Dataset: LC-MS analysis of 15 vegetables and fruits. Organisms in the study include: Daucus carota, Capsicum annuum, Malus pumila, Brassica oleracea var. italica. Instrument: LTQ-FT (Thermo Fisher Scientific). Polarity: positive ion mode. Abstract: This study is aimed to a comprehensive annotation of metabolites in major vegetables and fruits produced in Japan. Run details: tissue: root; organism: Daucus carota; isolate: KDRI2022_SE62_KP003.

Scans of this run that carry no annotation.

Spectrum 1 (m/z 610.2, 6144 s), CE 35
356.0|100
355.0|94
267.0|22
268.0|15
281.0|10
282.1|7
593.5|7
220.9|6
592.5|5
370.9|4
372.0|4

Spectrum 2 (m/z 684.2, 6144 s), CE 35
429.0|100
341.1|50
355.1|19
625.5|13
325.0|9
642.9|7
358.7|6
665.5|5
267.1|5
666.6|5

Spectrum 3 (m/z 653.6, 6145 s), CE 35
383.3|100
636.7|95
384.4|58
401.1|44
201.0|38
635.7|36
215.0|29
402.3|28
369.3|24
390.3|23
355.3|22
406.9|22
229.1|17
341.1|17
389.3|16
219.0|16
373.2|14
243.1|13
622.5|12
371.2|12
187.1|11
323.4|11
327.2|11
356.3|11
257.3|10
205.1|10
313.1|10
271.1|10
318.8|9
233.1|9
333.3|9
403.4|9
591.5|9
216.0|9
299.1|9
314.2|8

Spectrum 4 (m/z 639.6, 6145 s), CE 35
621.5|100
389.2|61
611.6|38
406.9|35
371.2|32
369.3|24
620.8|9
373.3|8
594.4|7
464.4|6
537.2|6
387.3|6
249.2|5
233.1|5
205.0|5
215.0|4
283.1|4
595.6|4

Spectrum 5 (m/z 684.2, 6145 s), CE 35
431.1|100
430.0|99
429.0|84
341.0|57
342.1|42
343.1|35
626.5|33
355.1|26
356.0|17
357.1|16
667.5|14
358.4|10
668.9|9
281.1|9
359.5|8
627.5|8
371.0|7
251.0|7
325.2|7
267.0|6
326.0|6
644.1|5
447.1|5
269.0|5
625.5|5
327.1|5
444.8|5
643.5|5
360.7|4

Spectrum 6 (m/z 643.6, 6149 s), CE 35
625.4|100
335.4|44
583.4|38
336.5|33
607.5|31
598.1|28
580.2|25
483.4|22
572.5|21
513.4|21
527.2|20
530.8|19
585.5|18
355.2|18
599.0|17
307.3|17
409.1|17
477.4|17
529.0|17
285.3|16
279.2|14
610.6|14
327.3|14
381.4|13
361.3|12
301.1|12
627.2|12
499.7|12
611.4|11
546.2|11
592.2|11
462.5|11
412.1|10
434.0|10
476.5|10
471.3|10

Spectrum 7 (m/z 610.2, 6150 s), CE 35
356.0|100
355.1|80
267.0|21
268.0|12
281.1|10
221.0|8
282.1|7
593.6|6
592.4|5
577.8|4

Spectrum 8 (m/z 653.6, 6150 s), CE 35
383.3|100
636.5|48
384.4|38
401.2|38
389.3|28
201.1|28
369.2|24
215.1|24
355.3|20
333.1|20
635.7|18
219.0|17
402.3|14
406.5|13
591.2|11
605.3|10
243.2|10
373.4|10
356.3|10
370.4|9
341.3|9
202.0|8
390.4|8
573.5|8
313.3|7
336.8|7
407.4|6
618.6|6
257.1|6
229.0|6
233.1|5
187.1|5
372.4|5
371.2|5
587.5|5
334.3|5

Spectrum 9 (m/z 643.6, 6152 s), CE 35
625.6|100
335.4|81
624.7|48
611.3|27
555.3|27
513.1|26
626.6|26
447.6|24
455.2|24
327.1|23
597.4|19
544.3|17
598.0|16
417.0|15
609.1|15
527.4|15
282.3|15
509.4|15
608.3|14
525.0|14
599.5|13
594.4|13
433.2|12
373.4|12
333.6|12
476.2|11
336.3|11
301.1|11
249.1|10
581.3|9
571.4|9
556.1|9
573.8|9
399.3|9
489.4|9
600.5|9

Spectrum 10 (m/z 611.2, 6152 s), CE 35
356.1|100
355.0|73
267.0|18
268.0|16
281.0|10
592.5|9
282.0|9
547.3|5
593.5|5
222.1|4

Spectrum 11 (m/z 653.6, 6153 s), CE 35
383.3|100
401.1|37
636.7|33
636.0|31
389.3|29
384.3|27
406.8|18
215.0|17
201.1|16
219.0|16
369.2|16
355.2|14
229.0|14
333.3|13
605.4|12
402.3|12
390.3|11
623.4|11
345.1|10
341.3|10
371.2|8
202.0|8
327.2|8
580.3|7
233.1|7
243.1|7
187.1|6
299.3|6
351.1|6
356.1|6
637.6|6
204.9|6
373.4|6
272.1|5
407.8|5
190.9|5

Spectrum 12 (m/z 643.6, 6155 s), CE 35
625.5|100
335.3|84
598.9|49
626.5|48
573.1|47
336.5|43
423.4|43
597.4|39
583.5|38
411.2|33
585.7|29
593.9|28
608.3|26
565.3|23
624.8|23
319.4|22
512.9|18
589.3|17
461.1|16
572.4|16
555.3|16
485.6|16
611.2|16
462.1|16
287.2|15
603.7|15
224.9|15
503.4|15
482.5|14
312.0|14
580.2|14
569.3|14
429.4|14
562.3|13
255.3|13
267.1|13

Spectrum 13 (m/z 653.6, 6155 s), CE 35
383.4|100
635.6|89
634.7|39
389.3|32
401.1|31
201.0|25
369.1|24
229.2|15
406.5|15
355.3|13
219.0|13
341.2|13
215.0|12
327.2|12
257.2|11
271.2|11
599.9|11
371.2|10
333.2|10
407.1|9
359.2|9
345.2|9
621.4|8
636.4|8
243.0|8
351.2|8
187.1|8
379.6|8
603.5|7
323.1|7
594.6|7
619.2|7
285.0|7
593.3|6
189.1|6
232.9|6

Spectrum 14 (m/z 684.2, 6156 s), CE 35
429.9|100
431.1|96
429.0|85
341.0|64
342.1|42
343.0|33
626.4|32
355.1|25
667.4|24
356.1|20
643.6|20
357.2|18
325.0|13
668.3|10
625.5|10
644.4|9
627.6|9
358.6|8
250.9|8
327.1|7
445.6|7
267.0|7
359.8|6
269.0|5
370.9|5
206.9|5
221.0|5
360.9|5
326.2|4

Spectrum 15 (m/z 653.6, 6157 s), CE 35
383.3|100
635.6|77
401.2|43
634.8|42
389.2|37
369.2|28
201.0|26
333.1|17
205.0|16
215.0|15
319.3|14
218.9|14
341.3|13
299.2|12
572.6|12
355.2|12
229.1|11
345.1|10
589.2|10
187.0|10
593.5|9
285.2|9
373.2|9
371.1|9
317.4|8
331.2|8
443.3|8
191.0|7
265.2|7
607.4|6
327.3|6
463.5|6
403.2|6
406.8|6
361.1|6
313.2|5

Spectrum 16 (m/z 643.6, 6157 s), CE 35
626.3|100
627.1|37
327.2|36
247.4|31
563.2|26
582.4|24
291.1|19
335.4|19
309.5|18
609.3|17
507.1|16
570.3|14
296.0|13
239.4|13
249.3|12
483.1|12
516.2|12
511.5|11
598.1|11
513.3|11
353.2|11
495.4|10
337.3|10
581.2|10
595.4|10
340.1|10
281.0|10
445.9|9
375.0|9
378.5|9
426.0|9
577.2|9
492.5|9
374.3|9
613.2|9
599.5|8

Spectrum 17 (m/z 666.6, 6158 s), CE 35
650.5|100
601.5|18
649.6|18
587.3|16
637.3|15
632.4|15
651.5|14
536.3|14
311.5|14
622.5|14
623.4|11
522.2|11
310.3|10
249.6|10
619.3|10
605.5|10
391.2|9
440.3|8
372.0|8
571.4|8
589.4|7
264.1|7
559.3|7
600.8|7
217.1|7
341.2|7
406.8|6
328.1|6
469.4|6
508.5|6
591.6|6
547.3|5
397.2|5
275.1|5
608.3|5
401.6|5

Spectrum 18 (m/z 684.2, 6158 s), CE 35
430.0|100
430.9|89
429.0|71
341.1|59
343.1|38
342.1|35
626.4|27
355.1|22
643.7|18
667.4|17
627.6|16
356.1|14
324.9|10
357.1|10
668.3|9
625.8|9
358.7|9
269.0|8
326.1|8
326.9|8
268.1|6
359.8|6
251.0|6
267.0|6
373.2|5
649.6|5
360.5|5
636.5|4
447.1|4

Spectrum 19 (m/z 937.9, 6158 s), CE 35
417.2|100
431.0|35
629.3|20
724.2|20
877.9|15
699.6|15
581.3|14
623.5|12
435.2|12
748.0|12
433.1|11
685.6|10
571.3|10
737.3|9
809.6|9
549.6|9
851.6|9
902.8|9
909.5|9
490.9|9
765.7|8
721.5|8
638.5|8
919.5|8
556.8|8
920.2|7
655.8|7
520.7|7
641.4|7
375.4|7
873.6|7
639.4|7
530.7|7
891.3|6
489.5|6
393.3|6

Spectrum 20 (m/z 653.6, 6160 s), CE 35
383.3|100
635.6|44
389.3|30
201.0|26
634.7|25
401.4|23
406.9|23
355.3|22
621.5|21
369.5|18
400.8|14
215.1|13
219.0|13
373.2|11
187.0|10
341.1|10
351.2|10
204.8|9
299.3|9
604.6|7
229.2|7
405.9|7
257.2|7
371.4|7
319.2|7
317.3|6
333.4|6
315.5|6
312.9|5
349.3|5
323.2|5
431.4|5
233.2|5
447.3|5
368.8|4
418.6|4

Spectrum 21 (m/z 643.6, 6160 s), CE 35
626.5|100
627.5|60
584.5|36
327.1|34
609.1|22
586.6|22
309.5|21
521.2|19
283.0|19
482.4|17
501.2|17
281.3|17
608.1|17
459.3|17
231.2|17
587.5|15
556.4|15
371.4|15
394.0|14
337.4|14
256.9|14
613.1|13
581.2|13
316.0|13
481.6|13
602.5|13
577.5|13
375.3|12
402.4|12
534.3|12
298.0|11
519.1|11
385.2|11
195.1|11
220.3|11
323.2|11

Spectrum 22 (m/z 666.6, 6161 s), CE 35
650.6|100
649.9|53
605.4|38
651.4|38
622.3|22
587.5|19
283.2|19
311.2|17
632.9|14
281.1|14
536.3|14
625.9|13
517.5|13
408.2|13
222.9|12
430.6|12
619.3|11
579.5|11
633.7|11
264.4|11
390.4|11
550.8|10
261.3|10
643.1|9
601.7|9
613.6|9
307.2|8
282.4|8
608.6|8
624.5|8
312.2|8
401.0|8
389.1|8
347.7|8
347.1|8
345.9|7

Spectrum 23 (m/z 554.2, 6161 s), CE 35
535.3|100
536.6|54
509.2|31
491.3|16
508.3|15
517.4|15
522.2|14
295.3|14
465.3|13
327.1|13
487.2|13
479.3|13
505.2|11
463.3|11
452.2|10
211.3|10
518.8|10
485.8|9
337.2|8
389.3|8
421.2|8
370.8|8
497.3|8
323.2|8
523.2|7
196.8|7
469.3|7
495.2|7
435.4|7
481.4|7
441.4|7
351.1|6
328.2|6
381.0|6
436.6|6
490.2|6

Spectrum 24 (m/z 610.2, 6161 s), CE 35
355.1|100
267.0|20
281.2|8
221.1|8
591.5|8
370.9|5
463.3|4

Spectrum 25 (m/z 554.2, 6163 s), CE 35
535.4|100
536.5|40
509.4|25
493.4|18
518.4|18
371.0|17
322.9|12
379.4|12
517.4|10
505.2|10
327.3|10
313.1|10
446.9|9
205.0|9
495.8|9
463.4|9
451.4|8
479.4|8
337.3|8
294.0|8
492.5|8
437.2|8
522.1|8
507.1|7
491.2|7
494.6|7
435.5|7
335.5|6
297.1|6
468.4|6
523.2|6
307.2|6
508.3|6
367.4|5
395.3|5
459.5|5

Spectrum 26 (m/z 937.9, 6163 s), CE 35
417.1|100
430.9|36
435.1|22
433.1|15
685.6|15
919.9|11
879.7|10
449.0|10
458.3|8
687.2|8
723.4|8
669.1|6
415.3|6
353.1|5
685.0|5
865.3|5
937.9|4

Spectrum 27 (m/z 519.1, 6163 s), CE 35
281.0|100
503.0|49
298.8|10
415.0|4
501.4|4

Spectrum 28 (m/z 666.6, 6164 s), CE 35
650.7|100
649.8|47
605.3|31
587.5|21
626.5|17
283.2|15
355.5|14
651.4|12
424.4|12
622.6|11
608.5|11
625.4|11
601.7|10
415.5|9
619.5|9
337.2|9
637.2|9
311.4|9
318.2|9
277.0|8
550.6|8
522.3|8
643.7|7
562.6|7
491.4|7
623.3|7
368.3|7
470.3|7
467.5|7
594.0|7
563.4|7
312.5|7
327.3|7
641.0|6
583.6|6
654.5|6

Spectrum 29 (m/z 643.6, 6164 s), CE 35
627.4|100
626.4|97
309.4|47
353.2|43
584.3|41
336.6|35
608.4|34
574.5|28
327.0|24
327.6|23
419.2|23
335.4|22
595.3|22
641.3|18
598.1|17
452.8|16
408.2|16
581.2|16
341.1|16
562.2|15
328.5|15
276.8|14
526.5|14
409.3|14
573.3|13
428.1|13
235.1|13
319.7|13
371.2|13
293.2|13
501.3|13
192.1|12
237.5|12
469.2|12
447.1|12
334.4|12

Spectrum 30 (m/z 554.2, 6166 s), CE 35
535.5|100
536.5|52
517.4|28
509.3|24
508.3|21
491.3|21
494.5|19
493.6|18
371.1|18
507.4|12
379.3|12
537.2|12
302.0|12
325.3|12
492.9|11
339.1|11
505.4|11
483.4|11
518.6|11
523.4|11
423.3|11
449.4|10
473.2|10
327.0|10
461.3|10
465.4|10
521.4|10
522.2|9
390.8|9
313.1|9
353.1|9
490.3|9
293.2|9
519.3|8
314.4|8
407.1|8

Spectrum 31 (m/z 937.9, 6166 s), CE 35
417.1|100
431.2|43
685.5|18
435.1|13
449.2|12
433.1|9
415.1|7
447.1|6
343.1|6
472.5|5
863.4|5
669.4|4
764.2|4

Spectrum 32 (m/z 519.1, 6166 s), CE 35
281.0|100
502.9|52
298.7|9
415.0|5

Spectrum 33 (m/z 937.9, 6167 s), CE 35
417.1|100
431.1|65
449.2|24
418.1|17
432.2|14
685.5|12
435.0|11
433.1|11
669.3|10
686.6|6
433.8|4
436.3|4

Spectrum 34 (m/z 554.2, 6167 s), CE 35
537.2|100
536.3|81
509.3|59
270.2|42
327.2|32
491.1|30
465.4|28
505.1|26
523.3|22
472.9|19
354.4|18
519.1|18
510.5|18
487.3|15
345.5|14
437.4|14
522.6|14
508.5|13
298.2|13
193.2|12
494.5|12
308.5|11
380.7|10
411.3|10
328.3|10
265.2|9
391.3|9
422.8|9
507.0|9
347.3|9
524.5|9
526.2|9
397.2|9
477.6|9
495.4|9
255.1|9

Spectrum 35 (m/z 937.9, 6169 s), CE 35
417.1|100
431.0|36
685.8|21
435.2|20
433.1|12
685.2|12
449.3|12
472.2|6
669.0|6
458.3|6
434.5|6

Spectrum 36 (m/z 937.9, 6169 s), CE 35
417.1|100
431.0|56
435.1|29
418.2|28
432.2|13
449.1|10
685.8|8
433.2|7
686.8|7
458.9|7
458.1|6
921.0|5

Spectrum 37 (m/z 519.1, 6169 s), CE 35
281.1|100
503.0|54
298.7|12
415.1|6
501.4|4

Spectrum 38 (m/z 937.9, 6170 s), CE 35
418.1|100
417.0|86
432.1|60
431.0|46
435.4|23
419.3|22
686.3|21
450.5|20
433.2|16
449.3|15
687.7|14
434.6|12
685.5|11
436.2|10
459.2|9
895.5|6
332.0|6
669.8|6
670.7|6
448.5|5
677.4|5
922.1|5
473.1|4
429.0|4
748.6|4

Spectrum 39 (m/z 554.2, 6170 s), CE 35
536.3|100
537.4|72
491.3|41
327.1|40
505.2|38
509.2|32
465.5|29
270.3|27
354.6|22
467.3|22
519.2|21
523.2|21
434.9|20
298.5|15
339.3|13
365.0|11
293.0|10
397.4|10
379.3|9
375.3|9
311.2|9
433.3|9
235.2|9
367.5|9
501.2|9
428.5|9
431.5|9
493.3|8
341.1|8
231.1|8
349.3|8
281.0|7
303.3|7
425.9|7
452.9|7
488.4|7

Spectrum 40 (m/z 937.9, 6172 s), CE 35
417.0|100
431.0|42
449.1|23
435.1|21
685.6|13
418.2|13
432.2|12
686.5|11
458.3|7
450.4|5
433.2|4
451.3|4
361.2|4
